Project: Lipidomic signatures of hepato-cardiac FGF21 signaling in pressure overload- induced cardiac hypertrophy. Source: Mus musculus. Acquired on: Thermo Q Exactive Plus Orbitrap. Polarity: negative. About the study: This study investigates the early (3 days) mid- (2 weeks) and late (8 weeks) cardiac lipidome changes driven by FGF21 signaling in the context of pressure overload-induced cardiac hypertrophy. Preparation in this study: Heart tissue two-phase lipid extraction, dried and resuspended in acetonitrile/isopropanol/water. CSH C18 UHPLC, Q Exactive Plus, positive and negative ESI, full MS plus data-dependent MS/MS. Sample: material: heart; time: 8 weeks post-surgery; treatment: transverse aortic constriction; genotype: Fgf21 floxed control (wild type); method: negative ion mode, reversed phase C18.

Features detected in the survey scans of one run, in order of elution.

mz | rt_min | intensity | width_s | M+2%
245.004 | 4.42 | 7.9e4 | 19 | -
210.848 | 4.42 | 7.5e4 | 8 | -
932.424 | 4.42 | 7.3e4 | 4 | -
330.858 | 4.43 | 3.3e5 | 42 | -
202.993 | 4.43 | 9.0e4 | 4 | -
332.856 | 4.46 | 2.2e5 | 123 | -
860.546 | 4.46 | 1.3e5 | 6 | -
300.866 | 4.46 | 6.6e4 | 26 | -
898.562 | 4.47 | 2.3e5 | 6 | 19
307.002 | 4.47 | 6.0e4 | 66 | -
335.857 | 4.49 | 2.6e5 | 111 | -
894.566 | 4.49 | 6.0e4 | 4 | -
734.478 | 4.50 | 7.7e4 | 3 | -
178.858 | 4.52 | 1.6e5 | 20 | -
834.531 | 4.52 | 1.3e5 | 5 | -
230.988 | 4.52 | 6.1e4 | 6 | -
565.049 | 4.52 | 5.9e4 | 24 | -
874.562 | 4.53 | 1.6e5 | 6 | -
241.825 | 4.53 | 7.7e4 | 91 | -
218.877 | 4.54 | 1.4e5 | 11 | -
293.180 | 4.54 | 5.9e4 | 28 | -
795.519 | 4.55 | 1.4e5 | 6 | -
745.504 | 4.55 | 7.2e4 | 6 | -
176.858 | 4.55 | 7.1e4 | 8 | -
212.997 | 4.58 | 5.9e4 | 4 | -
806.535 | 4.60 | 5.9e4 | 12 | -
821.535 | 4.62 | 1.3e5 | 4 | -
289.012 | 4.62 | 6.2e4 | 60 | -
841.536 | 4.64 | 1.2e5 | 7 | -
856.551 | 4.64 | 1.1e5 | 6 | -
973.476 | 4.64 | 9.9e4 | 7 | -
938.523 | 4.64 | 9.7e4 | 6 | -
764.524 | 4.64 | 8.4e4 | 8 | -
180.988 | 4.64 | 8.1e4 | 100 | -
245.004 | 4.64 | 6.6e4 | 13 | -
814.518 | 4.64 | 6.0e4 | 5 | -
365.025 | 4.65 | 7.2e4 | 7 | -
367.004 | 4.66 | 6.1e4 | 8 | -
907.535 | 4.67 | 1.7e5 | 6 | -
685.530 | 4.67 | 6.1e4 | 4 | -
804.498 | 4.69 | 1.2e5 | 5 | -
820.514 | 4.69 | 7.6e4 | 9 | -
772.493 | 4.72 | 1.8e5 | 7 | -
749.545 | 4.72 | 1.6e5 | 6 | -
359.846 | 4.73 | 8.4e4 | 31 | -
858.566 | 4.73 | 6.3e4 | 9 | -
860.546 | 4.74 | 2.6e5 | 6 | -
215.845 | 4.74 | 8.0e4 | 31 | -
806.498 | 4.75 | 1.9e5 | 8 | 18
788.523 | 4.75 | 6.7e4 | 9 | -
997.476 | 4.78 | 8.1e4 | 11 | -
996.477 | 4.78 | 6.4e4 | 7 | -
786.509 | 4.80 | 1.6e5 | 7 | -
731.487 | 4.80 | 7.9e4 | 6 | -
962.523 | 4.80 | 5.9e4 | 9 | -
908.582 | 4.81 | 1.4e5 | 7 | -
212.910 | 4.81 | 1.3e5 | 86 | -
243.953 | 4.81 | 6.7e4 | 32 | -
176.858 | 4.81 | 6.4e4 | 17 | -
734.477 | 4.82 | 2.8e5 | 5 | -
160.973 | 4.82 | 6.8e4 | 63 | -
178.858 | 4.84 | 1.2e5 | 4 | -
798.530 | 4.85 | 2.7e5 | 7 | -
832.514 | 4.85 | 2.6e5 | 7 | -
860.591 | 4.88 | 3.1e5 | 19 | -
192.988 | 4.88 | 9.2e4 | 76 | -
342.855 | 4.89 | 1.1e5 | 5 | -
234.929 | 4.89 | 9.1e4 | 30 | -
469.029 | 4.89 | 7.2e4 | 21 | -
321.018 | 4.89 | 7.0e4 | 33 | -
549.037 | 4.89 | 6.0e4 | 37 | -
551.033 | 4.90 | 8.5e4 | 14 | -
341.858 | 4.90 | 8.4e4 | 8 | -
427.021 | 4.90 | 7.7e4 | 17 | -
479.034 | 4.90 | 6.7e4 | 15 | -
515.015 | 4.90 | 6.2e4 | 35 | -
1022.492 | 4.92 | 2.6e5 | 10 | -
812.546 | 4.92 | 1.0e5 | 8 | -
990.544 | 4.92 | 9.8e4 | 7 | -
543.046 | 4.92 | 8.5e4 | 12 | -
397.031 | 4.92 | 8.3e4 | 21 | -
647.053 | 4.92 | 7.0e4 | 15 | -
369.036 | 4.92 | 6.8e4 | 58 | -
174.887 | 4.92 | 6.6e4 | 15 | -
176.071 | 4.92 | 6.3e4 | 82 | -
537.018 | 4.92 | 6.3e4 | 42 | -
796.514 | 4.93 | 9.8e4 | 9 | -
212.997 | 4.93 | 8.2e4 | 22 | -
238.932 | 4.93 | 8.0e4 | 25 | -
365.025 | 4.93 | 7.1e4 | 24 | -
315.027 | 4.93 | 6.3e4 | 6 | -
513.036 | 4.93 | 6.2e4 | 12 | -
249.015 | 4.93 | 6.1e4 | 12 | -
198.941 | 4.95 | 3.6e5 | 82 | -
762.510 | 4.95 | 3.3e5 | 4 | -
864.532 | 4.95 | 3.1e5 | 7 | 27
203.940 | 4.95 | 3.0e5 | 19 | -
828.519 | 4.95 | 2.4e5 | 7 | -
942.548 | 4.95 | 1.6e5 | 11 | -
230.931 | 4.95 | 1.2e5 | 12 | -
339.008 | 4.95 | 9.4e4 | 12 | -
175.888 | 4.95 | 9.3e4 | 15 | -
232.929 | 4.95 | 7.7e4 | 14 | -
231.005 | 4.95 | 7.2e4 | 59 | -
253.119 | 4.95 | 6.9e4 | 27 | -
635.053 | 4.95 | 6.8e4 | 32 | -
235.930 | 4.95 | 6.7e4 | 19 | -
332.998 | 4.95 | 6.5e4 | 24 | -
154.973 | 4.95 | 5.9e4 | 10 | -
223.019 | 4.95 | 5.9e4 | 26 | -
988.538 | 4.96 | 3.6e5 | 9 | -
1023.491 | 4.96 | 3.6e5 | 11 | 26
891.551 | 4.96 | 3.5e5 | 11 | 18
206.942 | 4.96 | 3.2e5 | 10 | -
200.939 | 4.96 | 3.1e5 | 20 | -
790.503 | 4.96 | 2.5e5 | 6 | -
746.614 | 4.96 | 2.1e5 | 9 | -
725.642 | 4.96 | 2.1e5 | 12 | 22
236.930 | 4.96 | 1.5e5 | 22 | -
373.011 | 4.96 | 1.3e5 | 23 | -
701.584 | 4.96 | 1.1e5 | 9 | -
233.930 | 4.96 | 1.1e5 | 10 | -
387.027 | 4.96 | 9.8e4 | 41 | -
259.001 | 4.96 | 9.3e4 | 19 | -
579.028 | 4.96 | 9.1e4 | 12 | -
465.018 | 4.96 | 8.8e4 | 80 | -
401.005 | 4.96 | 8.2e4 | 10 | -
222.999 | 4.96 | 8.1e4 | 35 | -
433.012 | 4.96 | 8.1e4 | 59 | -
265.010 | 4.96 | 7.8e4 | 42 | -
236.995 | 4.96 | 7.5e4 | 15 | -
643.040 | 4.96 | 7.4e4 | 24 | -
315.008 | 4.96 | 6.6e4 | 39 | -
245.004 | 4.96 | 6.5e4 | 18 | -
277.010 | 4.96 | 6.5e4 | 11 | -
775.041 | 4.96 | 6.4e4 | 5 | -
519.027 | 4.96 | 6.4e4 | 89 | -
267.006 | 4.96 | 6.3e4 | 69 | -
633.037 | 4.96 | 6.0e4 | 25 | -
569.024 | 4.96 | 6.0e4 | 45 | -
565.012 | 4.96 | 6.0e4 | 19 | -
575.053 | 4.96 | 5.9e4 | 12 | -
363.010 | 4.96 | 5.9e4 | 7 | -
371.015 | 4.98 | 1.0e5 | 5 | -
852.576 | 4.98 | 1.0e5 | 5 | -
251.140 | 4.98 | 8.5e4 | 11 | -
561.037 | 4.98 | 8.3e4 | 61 | -
451.039 | 4.98 | 8.1e4 | 11 | -
742.632 | 4.98 | 8.0e4 | 44 | -
495.028 | 4.98 | 7.7e4 | 28 | -
474.286 | 4.98 | 7.4e4 | 11 | -
591.028 | 4.98 | 6.7e4 | 11 | -
557.025 | 4.98 | 6.1e4 | 11 | -
621.038 | 4.98 | 6.0e4 | 26 | -
385.031 | 4.98 | 6.0e4 | 31 | -
509.024 | 4.98 | 6.0e4 | 48 | -
239.014 | 4.98 | 5.9e4 | 11 | -
207.004 | 4.98 | 5.9e4 | 55 | -
611.034 | 4.98 | 5.8e4 | 53 | -
333.018 | 4.99 | 1.0e5 | 22 | -
909.422 | 4.99 | 9.2e4 | 4 | -
529.031 | 4.99 | 8.9e4 | 9 | -
419.033 | 4.99 | 8.3e4 | 10 | -
447.027 | 4.99 | 7.7e4 | 9 | -
413.026 | 4.99 | 6.9e4 | 23 | -
547.021 | 4.99 | 6.1e4 | 62 | -
703.041 | 4.99 | 5.9e4 | 22 | -
509.006 | 4.99 | 5.8e4 | 7 | -
273.017 | 5.00 | 1.2e5 | 21 | -
340.860 | 5.00 | 7.6e4 | 9 | -
219.004 | 5.00 | 7.6e4 | 22 | -
313.012 | 5.00 | 6.9e4 | 11 | -
301.012 | 5.00 | 6.3e4 | 54 | -
235.000 | 5.00 | 6.3e4 | 88 | -
313.165 | 5.00 | 6.2e4 | 8 | -
154.991 | 5.01 | 7.6e4 | 50 | -
806.535 | 5.03 | 1.2e5 | 12 | -
214.993 | 5.03 | 8.2e4 | 65 | -
235.145 | 5.03 | 7.0e4 | 53 | -
683.035 | 5.03 | 6.4e4 | 4 | -
172.097 | 5.04 | 3.8e5 | 135 | -
221.129 | 5.04 | 1.3e5 | 53 | -
763.604 | 5.04 | 1.2e5 | 9 | -
797.534 | 5.04 | 6.6e4 | 8 | -
247.000 | 5.05 | 9.7e4 | 57 | -
909.551 | 5.05 | 7.4e4 | 5 | -
279.006 | 5.05 | 6.3e4 | 39 | -
163.888 | 5.06 | 6.3e4 | 36 | -
719.487 | 5.08 | 1.3e5 | 10 | -
226.909 | 5.08 | 8.7e4 | 9 | -
162.998 | 5.08 | 7.3e4 | 63 | -
230.988 | 5.08 | 7.1e4 | 10 | -
218.129 | 5.08 | 6.7e4 | 85 | -
228.905 | 5.09 | 8.2e4 | 12 | -
359.846 | 5.09 | 6.6e4 | 12 | -
243.824 | 5.12 | 3.7e5 | 13 | -
178.858 | 5.12 | 9.6e4 | 5 | -
171.884 | 5.12 | 6.7e4 | 8 | -
327.181 | 5.12 | 6.0e4 | 13 | -
244.823 | 5.13 | 3.9e5 | 15 | -
